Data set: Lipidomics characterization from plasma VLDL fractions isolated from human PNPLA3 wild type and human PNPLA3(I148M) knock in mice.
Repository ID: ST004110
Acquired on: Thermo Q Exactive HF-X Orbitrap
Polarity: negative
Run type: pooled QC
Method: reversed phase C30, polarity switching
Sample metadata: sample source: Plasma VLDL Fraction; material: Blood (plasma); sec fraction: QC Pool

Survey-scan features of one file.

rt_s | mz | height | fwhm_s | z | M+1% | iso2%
795 | 516.9187 | 3.7e5 | 12 | 1 | 20 | -
795 | 248.9972 | 3.5e5 | 135 | - | - | -
798 | 828.5778 | 1.9e6 | 12 | 1 | 50 | 17
799 | 572.8876 | 3.1e5 | 57 | - | - | -
800 | 746.5148 | 6.6e5 | 7 | 1 | 53 | 10
804 | 248.8968 | 5.1e5 | 13 | - | - | -
805 | 1099.2737 | 5.1e6 | 6 | 1 | 101 | 104
805 | 1167.2611 | 2.5e6 | 8 | 1 | 105 | 104
805 | 1091.2433 | 4.7e5 | 6 | 1 | 67 | 47
805 | 240.0585 | 4.7e5 | 5 | - | - | -
805 | 861.5516 | 4.0e5 | 8 | 1 | 61 | -
805 | 241.0564 | 3.8e5 | 6 | - | - | -
805 | 224.0271 | 3.4e5 | 6 | - | - | -
806 | 239.0596 | 3.4e6 | 6 | - | - | -
806 | 223.0282 | 2.5e6 | 6 | - | - | -
806 | 313.0788 | 1.1e6 | 6 | 1 | 20 | 19
806 | 249.0485 | 7.8e5 | 11 | - | - | -
806 | 1089.2446 | 4.1e5 | 6 | 1 | 81 | -
807 | 248.9421 | 3.4e5 | 10 | - | - | -
808 | 248.9038 | 7.7e5 | 6 | - | - | -
809 | 249.0069 | 3.7e5 | 5 | - | - | -
813 | 709.5532 | 2.0e6 | 7 | 1 | 41 | 10
815 | 249.0425 | 6.9e5 | 5 | - | - | -
818 | 248.9007 | 8.8e5 | 12 | - | - | -
819 | 248.9929 | 5.4e5 | 384 | - | - | -
821 | 249.0061 | 4.0e5 | 24 | - | - | -
822 | 248.9403 | 3.4e5 | 9 | - | - | -
824 | 248.8981 | 7.1e5 | 7 | - | - | -
826 | 722.5146 | 3.4e5 | 7 | 1 | 42 | -
827 | 352.8541 | 5.2e5 | 5 | - | - | -
827 | 212.9105 | 5.0e5 | 4 | - | - | -
827 | 816.5778 | 3.5e5 | 12 | - | - | -
827 | 498.7853 | 3.2e5 | 4 | - | - | -
829 | 248.9013 | 8.9e5 | 38 | - | - | -
829 | 248.9535 | 4.4e5 | 28 | - | - | -
830 | 249.0501 | 4.3e5 | 8 | - | - | -
831 | 346.8722 | 9.6e5 | 5 | - | - | -
831 | 348.8697 | 6.7e5 | 5 | - | - | -
832 | 249.0419 | 6.1e5 | 8 | - | - | -
832 | 280.9399 | 3.6e5 | 43 | - | - | -
